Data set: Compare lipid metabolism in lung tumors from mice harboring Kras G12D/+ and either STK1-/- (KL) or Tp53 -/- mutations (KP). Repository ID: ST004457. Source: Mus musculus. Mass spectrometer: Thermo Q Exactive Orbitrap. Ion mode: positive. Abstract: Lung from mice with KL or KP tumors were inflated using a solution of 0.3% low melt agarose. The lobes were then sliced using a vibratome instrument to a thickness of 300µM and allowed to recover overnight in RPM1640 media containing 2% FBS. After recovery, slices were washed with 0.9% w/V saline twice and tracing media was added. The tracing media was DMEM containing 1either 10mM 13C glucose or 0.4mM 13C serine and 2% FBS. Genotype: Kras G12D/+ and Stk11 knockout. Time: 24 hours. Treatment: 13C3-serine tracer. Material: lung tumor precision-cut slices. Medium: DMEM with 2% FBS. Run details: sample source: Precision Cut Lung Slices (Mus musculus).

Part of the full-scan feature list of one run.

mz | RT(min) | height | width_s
1419.931 | 14.76 | 8.7e5 | 8
1498.410 | 14.77 | 1.7e6 | 13
1502.409 | 14.77 | 1.6e6 | 15
930.782 | 14.77 | 9.4e5 | 16
608.569 | 14.77 | 7.4e5 | 18
853.747 | 14.77 | 1.7e6 | 13
935.789 | 14.77 | 1.0e6 | 21
549.488 | 14.78 | 6.0e6 | 17
754.598 | 14.78 | 3.3e6 | 6
843.684 | 14.78 | 2.8e6 | 16
1683.530 | 14.78 | 1.2e6 | 14
1633.435 | 14.78 | 1.1e6 | 14
864.777 | 14.78 | 1.0e6 | 15
938.817 | 14.78 | 9.5e5 | 25
613.556 | 14.78 | 7.7e5 | 8
768.590 | 14.78 | 7.5e5 | 31
648.592 | 14.79 | 8.5e6 | 6
896.708 | 14.79 | 7.4e6 | 12
783.573 | 14.79 | 2.1e6 | 35
784.702 | 14.79 | 8.3e5 | 14
638.645 | 14.79 | 7.9e5 | 4
1708.455 | 14.79 | 7.7e5 | 18
736.576 | 14.80 | 2.4e6 | 31
523.472 | 14.80 | 2.2e6 | 15
934.786 | 14.80 | 1.5e6 | 23
786.669 | 14.80 | 8.3e5 | 7
707.541 | 14.81 | 3.6e6 | 57
811.669 | 14.81 | 3.3e6 | 2
718.574 | 14.81 | 3.2e6 | 24
720.590 | 14.81 | 3.2e6 | 5
703.575 | 14.81 | 2.6e6 | 2
730.538 | 14.81 | 2.4e6 | 2
704.523 | 14.81 | 2.0e6 | 2
1627.475 | 14.81 | 2.0e6 | 13
788.617 | 14.81 | 1.5e6 | 4
678.507 | 14.81 | 1.3e6 | 2
810.601 | 14.81 | 1.2e6 | 5
756.552 | 14.81 | 1.2e6 | 47
907.815 | 14.81 | 8.5e5 | 26
1705.521 | 14.82 | 8.8e5 | 16
518.369 | 14.82 | 8.6e5 | 22
836.769 | 14.82 | 7.9e5 | 9
1688.485 | 14.82 | 7.7e5 | 12
552.507 | 14.83 | 2.4e6 | 27
955.773 | 14.83 | 1.8e6 | 25
742.634 | 14.83 | 8.1e5 | 8
905.756 | 14.84 | 7.8e6 | 24
676.660 | 14.84 | 7.6e6 | 6
1000.833 | 14.84 | 4.2e6 | 24
782.569 | 14.84 | 3.8e6 | 81
928.775 | 14.84 | 3.4e6 | 13
624.592 | 14.84 | 2.9e6 | 13
1628.479 | 14.84 | 2.2e6 | 12
785.665 | 14.84 | 1.2e6 | 7
593.550 | 14.84 | 1.2e6 | 6
820.703 | 14.84 | 1.1e6 | 7
1632.432 | 14.84 | 9.1e5 | 11
678.667 | 14.84 | 8.8e6 | 6
1703.500 | 14.84 | 1.1e6 | 9
804.615 | 14.84 | 8.0e5 | 4
677.663 | 14.85 | 7.6e6 | 6
685.537 | 14.85 | 1.7e6 | 5
600.608 | 14.85 | 1.3e6 | 7
589.555 | 14.85 | 1.2e6 | 14
858.695 | 14.86 | 2.1e6 | 11
828.684 | 14.86 | 2.0e6 | 11
927.741 | 14.86 | 1.9e6 | 21
821.663 | 14.86 | 1.6e6 | 11
1706.447 | 14.86 | 1.1e6 | 7
642.566 | 14.87 | 1.3e6 | 14
620.634 | 14.87 | 1.3e6 | 5
904.813 | 14.87 | 1.1e6 | 18
930.812 | 14.87 | 9.8e5 | 16
733.557 | 14.88 | 4.9e6 | 60
759.573 | 14.88 | 2.4e6 | 35
761.589 | 14.88 | 2.0e6 | 34
551.540 | 14.88 | 1.6e6 | 6
569.550 | 14.88 | 1.5e6 | 5
586.577 | 14.88 | 1.1e6 | 4
864.717 | 14.88 | 1.0e6 | 4
872.682 | 14.88 | 7.8e5 | 18
946.698 | 14.88 | 7.5e5 | 8
945.694 | 14.88 | 7.5e5 | 9
981.279 | 14.89 | 2.4e6 | 6
929.778 | 14.89 | 2.2e6 | 16
625.596 | 14.89 | 1.3e6 | 13
846.755 | 14.89 | 1.0e6 | 22
708.544 | 14.89 | 8.8e5 | 35
840.728 | 14.90 | 5.6e6 | 7
980.278 | 14.90 | 2.4e6 | 6
804.684 | 14.90 | 1.7e6 | 8
890.724 | 14.90 | 1.6e6 | 11
999.820 | 14.90 | 1.5e6 | 19
907.763 | 14.90 | 1.4e6 | 24
1707.451 | 14.90 | 9.9e5 | 9
963.896 | 14.90 | 7.6e5 | 44
903.810 | 14.91 | 7.4e6 | 23
970.770 | 14.91 | 9.3e5 | 13
862.711 | 14.91 | 1.7e6 | 7
861.680 | 14.91 | 7.8e5 | 6
692.619 | 14.92 | 2.3e6 | 9
806.569 | 14.92 | 2.0e6 | 35
922.737 | 14.92 | 1.1e6 | 21
927.785 | 14.93 | 3.0e6 | 13
859.698 | 14.93 | 1.0e6 | 13
853.769 | 14.93 | 1.0e6 | 18
1701.492 | 14.93 | 9.5e5 | 13
940.797 | 14.94 | 1.1e6 | 15
1780.542 | 14.94 | 1.0e6 | 12
869.734 | 14.94 | 9.4e5 | 16
908.768 | 14.94 | 8.1e5 | 19
1778.520 | 14.94 | 7.4e5 | 5
730.598 | 14.95 | 9.1e6 | 7
917.699 | 14.95 | 8.5e6 | 17
938.792 | 14.95 | 3.0e6 | 15
573.488 | 14.95 | 2.4e6 | 7
860.676 | 14.95 | 1.9e6 | 5
832.704 | 14.95 | 1.6e6 | 11
921.732 | 14.95 | 1.5e6 | 12
1445.946 | 14.95 | 1.3e6 | 7
953.757 | 14.95 | 1.3e6 | 15
1032.820 | 14.95 | 1.3e6 | 7
798.713 | 14.95 | 1.1e6 | 2
1780.465 | 14.95 | 1.0e6 | 8
1775.508 | 14.95 | 9.0e5 | 13
767.638 | 14.95 | 8.4e5 | 6
662.572 | 14.95 | 7.7e5 | 13
1440.991 | 14.96 | 3.9e6 | 7
1423.964 | 14.96 | 2.7e6 | 7
657.581 | 14.96 | 2.1e6 | 9
806.687 | 14.96 | 1.7e6 | 8
879.745 | 14.96 | 1.7e6 | 10
782.687 | 14.96 | 1.5e6 | 7
1756.543 | 14.96 | 8.1e5 | 19
926.782 | 14.97 | 4.5e6 | 12
771.650 | 14.97 | 9.4e5 | 9
674.608 | 14.98 | 3.8e6 | 6
807.573 | 14.98 | 1.3e6 | 30
766.634 | 14.98 | 1.1e6 | 8
1785.498 | 14.98 | 7.5e5 | 10
807.690 | 14.99 | 1.1e6 | 7
574.491 | 14.99 | 1.0e6 | 7
931.815 | 14.99 | 7.6e5 | 15
830.700 | 15.00 | 5.0e6 | 9
831.731 | 15.00 | 3.9e6 | 8
623.503 | 15.00 | 1.8e6 | 17
780.613 | 15.00 | 1.2e6 | 6
846.718 | 15.00 | 1.2e6 | 7
521.456 | 15.00 | 7.4e5 | 43
910.785 | 15.01 | 2.7e6 | 15
1002.844 | 15.01 | 1.7e6 | 32
742.597 | 15.01 | 1.2e6 | 6
839.554 | 15.01 | 1.2e6 | 3
859.794 | 15.01 | 1.1e6 | 8
1755.540 | 15.01 | 8.5e5 | 11
941.800 | 15.01 | 7.9e5 | 10
871.679 | 15.02 | 1.2e6 | 12
994.771 | 15.02 | 7.5e5 | 19
831.703 | 15.03 | 2.6e6 | 8
939.795 | 15.03 | 2.1e6 | 12
919.704 | 15.03 | 1.7e6 | 17
945.757 | 15.03 | 1.7e6 | 8
836.734 | 15.03 | 9.3e5 | 7
808.775 | 15.04 | 4.9e6 | 32
682.670 | 15.04 | 1.1e6 | 4
668.582 | 15.04 | 1.0e6 | 13
706.598 | 15.04 | 6.9e6 | 7
871.742 | 15.04 | 1.2e6 | 9
884.734 | 15.04 | 9.4e5 | 5
798.696 | 15.04 | 8.6e5 | 8
1779.538 | 15.04 | 8.1e5 | 11
865.713 | 15.07 | 2.8e6 | 9
664.660 | 15.07 | 1.1e6 | 8
1551.363 | 15.08 | 2.4e6 | 7
547.472 | 15.08 | 1.1e6 | 8
784.702 | 15.08 | 7.4e5 | 20
797.663 | 15.09 | 3.7e6 | 15
1531.391 | 15.09 | 3.6e6 | 10
1448.304 | 15.09 | 1.6e6 | 8
813.637 | 15.09 | 1.4e6 | 8
665.663 | 15.09 | 1.3e6 | 6
1555.390 | 15.09 | 1.2e6 | 5
666.667 | 15.09 | 1.2e6 | 6
1534.408 | 15.10 | 1.3e6 | 12
1425.319 | 15.11 | 8.8e5 | 6
1529.381 | 15.11 | 2.8e6 | 7
1554.374 | 15.11 | 1.4e6 | 10
1449.307 | 15.11 | 1.0e6 | 8
1533.402 | 15.12 | 1.9e6 | 13
1477.348 | 15.12 | 1.2e6 | 7
1447.300 | 15.13 | 1.6e6 | 8
1456.370 | 15.13 | 7.9e5 | 7
614.623 | 15.14 | 6.6e6 | 7
688.600 | 15.14 | 3.1e6 | 7
1511.419 | 15.14 | 1.2e6 | 8
742.635 | 15.14 | 1.0e6 | 11
748.612 | 15.14 | 8.2e5 | 7
594.618 | 15.14 | 7.8e5 | 6
608.634 | 15.15 | 9.1e6 | 6
709.692 | 15.15 | 3.2e6 | 8
